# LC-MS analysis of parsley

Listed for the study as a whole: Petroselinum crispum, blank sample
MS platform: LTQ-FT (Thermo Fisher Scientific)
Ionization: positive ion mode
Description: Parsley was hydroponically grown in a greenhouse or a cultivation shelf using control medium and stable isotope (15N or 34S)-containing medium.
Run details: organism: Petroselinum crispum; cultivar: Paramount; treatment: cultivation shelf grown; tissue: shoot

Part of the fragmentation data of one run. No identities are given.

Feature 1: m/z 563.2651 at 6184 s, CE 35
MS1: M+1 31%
473.2095 4
485.4279 7
489.5865 5
490.3820 19
491.4069 19
492.4034 5
503.4108 22
504.3442 100
505.4095 63
506.4911 14
545.4180 51
546.4276 29
547.4263 5
548.4670 6

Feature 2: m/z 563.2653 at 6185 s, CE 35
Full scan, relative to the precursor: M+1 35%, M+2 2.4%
431.3710 6
445.3840 4
473.5228 4
485.3225 7
489.3322 5
490.3818 23
491.4704 14
503.3837 26
504.3688 100
505.4747 41
545.3826 43
546.4036 15
548.3080 6
549.3367 3

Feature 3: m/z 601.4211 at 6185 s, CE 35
209.1841 21
221.1367 54
222.2045 19
236.9249 15
255.2473 16
391.3020 16
392.3062 20
420.3687 20
508.4526 35
520.4028 20
544.4571 16
564.5234 18
582.4744 100
583.5554 49

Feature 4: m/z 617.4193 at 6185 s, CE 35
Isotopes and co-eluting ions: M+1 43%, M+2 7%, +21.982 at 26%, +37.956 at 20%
209.0856 8
221.0428 30
285.2428 10
299.3157 10
391.3916 10
514.3838 8
523.4376 9
524.4020 33
525.5897 27
558.6454 10
580.6132 8
581.5847 9
598.4717 81
599.5615 100

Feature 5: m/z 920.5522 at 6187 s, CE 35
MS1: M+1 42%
559.6577 17
589.8067 16
606.5250 15
637.6263 16
654.0869 18
721.4988 18
735.4821 16
766.6954 14
793.6142 20
819.0526 13
859.8002 24
861.7351 20
885.4088 27
901.7745 100

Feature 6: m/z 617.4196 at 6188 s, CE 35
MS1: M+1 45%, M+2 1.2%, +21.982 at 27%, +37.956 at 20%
221.1839 33
247.1524 10
287.2814 17
299.3326 12
431.4135 13
445.3787 14
523.4819 16
524.4501 53
525.4916 17
558.4371 10
559.5846 19
580.4034 10
598.4850 96
599.5527 100

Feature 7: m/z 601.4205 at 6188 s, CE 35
207.1903 13
221.0606 58
222.1154 28
366.3963 13
388.4246 12
392.3022 27
419.3428 16
420.4537 20
432.3325 16
508.4203 29
520.4005 13
544.4612 15
582.4767 100
583.5632 34

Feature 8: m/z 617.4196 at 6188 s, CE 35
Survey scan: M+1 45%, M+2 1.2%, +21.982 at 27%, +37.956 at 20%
221.1952 16
287.2611 4
299.2346 11
300.2483 4
391.3845 9
431.3691 8
525.4278 17
526.6115 5
543.3467 5
559.2534 11
560.5579 5
581.4630 11
599.4605 100
600.5949 32

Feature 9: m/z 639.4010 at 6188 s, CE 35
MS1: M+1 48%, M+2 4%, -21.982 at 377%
383.3523 2
441.3519 4
475.4435 6
489.3773 7
533.4071 12
547.5546 19
581.5248 100
621.5425 8

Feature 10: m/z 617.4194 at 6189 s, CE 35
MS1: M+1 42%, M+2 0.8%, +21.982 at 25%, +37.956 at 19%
221.1808 27
287.2637 11
391.3418 12
431.3270 15
445.3607 10
523.6623 11
524.4451 40
525.4274 20
558.5159 13
559.5549 11
580.5197 12
581.5541 17
598.5178 80
599.4872 100

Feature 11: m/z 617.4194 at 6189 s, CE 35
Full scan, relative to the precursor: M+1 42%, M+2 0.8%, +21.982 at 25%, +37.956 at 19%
221.1385 15
235.1389 4
287.3204 7
299.2396 8
313.3033 4
391.3121 13
431.4647 13
524.2165 4
525.4280 17
526.4096 4
559.3745 12
581.4993 9
599.4053 100
600.4919 40

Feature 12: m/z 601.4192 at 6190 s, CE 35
221.0769 52
222.1205 31
223.2369 15
300.3038 14
388.4102 20
391.3946 17
392.4359 33
420.3885 36
432.3452 22
508.5173 29
544.4459 25
564.4628 16
582.4758 100
583.5551 31

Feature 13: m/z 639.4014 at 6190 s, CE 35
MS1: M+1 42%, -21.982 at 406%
383.3573 2
441.3359 4
475.3776 6
489.4202 6
533.4648 12
547.4431 19
581.4976 100
621.4857 6

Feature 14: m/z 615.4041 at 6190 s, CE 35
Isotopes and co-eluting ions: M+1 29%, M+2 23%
221.1878 24
247.2433 7
387.3521 7
389.3540 10
407.3659 9
429.4365 7
447.4799 6
505.4448 13
509.5312 8
523.4351 100
541.4278 5
557.6423 7
579.5449 10
597.4892 86

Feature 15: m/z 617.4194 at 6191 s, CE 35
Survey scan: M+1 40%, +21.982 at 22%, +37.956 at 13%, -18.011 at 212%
221.1473 35
222.1572 10
287.3586 12
299.2439 11
390.2830 11
391.4304 10
431.4505 13
523.5006 19
524.4401 60
525.3901 29
580.4997 12
581.4949 16
598.4532 79
599.4598 100

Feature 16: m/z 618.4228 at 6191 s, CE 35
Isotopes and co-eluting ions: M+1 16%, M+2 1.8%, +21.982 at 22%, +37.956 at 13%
221.2014 13
223.1984 4
287.2662 6
299.1331 7
391.3183 12
409.2184 5
431.4369 15
524.3753 6
525.4686 18
559.4559 15
560.5002 5
581.4631 9
599.4703 100
600.5221 31

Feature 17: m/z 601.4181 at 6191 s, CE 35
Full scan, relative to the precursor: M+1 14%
221.0977 59
222.1448 33
300.2737 17
388.3177 19
391.3129 16
392.3398 35
419.3665 16
420.3975 38
432.3545 27
508.4783 34
544.4285 22
564.4892 16
582.4699 100
583.5484 30

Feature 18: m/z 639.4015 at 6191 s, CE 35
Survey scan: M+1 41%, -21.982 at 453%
383.2006 2
441.3227 4
475.5229 6
489.4780 5
533.4393 11
547.4342 21
581.4850 100
621.4493 4

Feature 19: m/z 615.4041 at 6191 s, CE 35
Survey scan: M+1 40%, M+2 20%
207.1809 7
209.2014 7
221.1299 23
299.2853 8
389.3532 9
407.3900 8
429.3284 6
505.5081 10
509.4720 9
523.4184 100
541.5337 7
557.6360 9
579.4789 14
597.4219 95

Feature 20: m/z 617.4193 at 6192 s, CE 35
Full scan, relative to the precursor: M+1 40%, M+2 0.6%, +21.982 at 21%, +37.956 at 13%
221.1470 33
287.2359 11
299.2081 17
390.3741 10
431.4608 14
523.5212 16
524.4523 61
525.4750 29
558.5158 13
559.6291 17
580.6283 12
581.4880 12
598.4880 87
599.5025 100

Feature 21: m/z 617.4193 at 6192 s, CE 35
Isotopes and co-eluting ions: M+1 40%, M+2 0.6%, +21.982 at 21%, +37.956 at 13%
209.1963 5
221.0426 15
287.3100 5
299.2634 9
391.4320 13
431.4120 16
432.4429 6
447.2310 6
524.3893 6
525.4819 20
559.5229 17
581.4578 13
599.4318 100
600.4933 35

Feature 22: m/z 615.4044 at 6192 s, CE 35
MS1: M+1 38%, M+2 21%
221.1666 20
237.1523 6
247.0783 8
387.4546 7
389.3144 10
407.3040 8
429.3360 8
505.5446 10
509.4396 7
523.3968 100
541.4140 6
557.3647 12
579.5626 12
597.4711 82

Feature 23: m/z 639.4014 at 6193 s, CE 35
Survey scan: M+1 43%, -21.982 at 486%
441.3893 4
475.4361 7
489.4084 6
533.4189 12
547.4518 21
581.4923 100
621.5355 4

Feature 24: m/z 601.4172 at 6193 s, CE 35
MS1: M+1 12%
221.1782 53
222.1731 43
299.1627 17
313.2684 12
366.3514 13
391.2331 17
392.4252 25
419.3823 14
420.3302 36
432.4609 29
508.5272 19
544.3864 19
582.4669 100
583.5234 45

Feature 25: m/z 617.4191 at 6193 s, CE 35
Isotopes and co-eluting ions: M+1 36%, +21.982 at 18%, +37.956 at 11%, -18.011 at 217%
221.1668 31
287.2087 10
299.3312 10
391.3829 13
445.3629 10
523.4268 15
524.3892 67
525.4636 18
558.4443 10
559.4842 13
580.5013 11
581.4755 16
598.4743 79
599.4962 100

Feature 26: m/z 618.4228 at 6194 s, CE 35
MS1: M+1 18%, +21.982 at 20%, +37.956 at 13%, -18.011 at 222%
221.0905 22
223.2048 7
287.2863 6
299.2501 8
300.1838 7
391.3180 11
431.3815 17
525.4476 22
543.5262 5
559.4649 11
560.5263 5
581.5034 15
599.5117 100
600.4927 27

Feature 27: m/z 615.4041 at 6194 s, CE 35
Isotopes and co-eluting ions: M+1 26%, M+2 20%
221.0643 23
247.2113 6
249.3136 7
387.3816 9
389.2681 11
407.3617 7
429.2614 8
505.5250 13
509.4246 9
523.3616 100
557.5264 11
579.5311 9
596.9250 5
597.5707 81

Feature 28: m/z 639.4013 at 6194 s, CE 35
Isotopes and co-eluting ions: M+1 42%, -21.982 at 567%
441.3911 4
475.3825 5
489.4694 5
533.5037 11
547.4501 18
581.4499 100
621.4520 4

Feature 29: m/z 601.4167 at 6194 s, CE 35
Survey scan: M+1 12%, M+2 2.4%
209.2305 14
221.1134 47
222.1650 43
299.2508 13
366.3575 15
388.4134 20
391.2162 19
392.2670 30
420.4929 36
432.3766 28
508.4293 24
544.4586 32
582.4684 100
583.5145 35

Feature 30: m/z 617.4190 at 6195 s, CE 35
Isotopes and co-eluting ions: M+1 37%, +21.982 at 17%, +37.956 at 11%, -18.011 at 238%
221.0780 23
247.1405 7
287.3402 10
299.2941 11
391.3987 12
431.3472 13
523.5214 21
524.4402 58
525.4848 17
559.4728 8
580.5697 9
581.5620 12
598.4547 74
599.5338 100
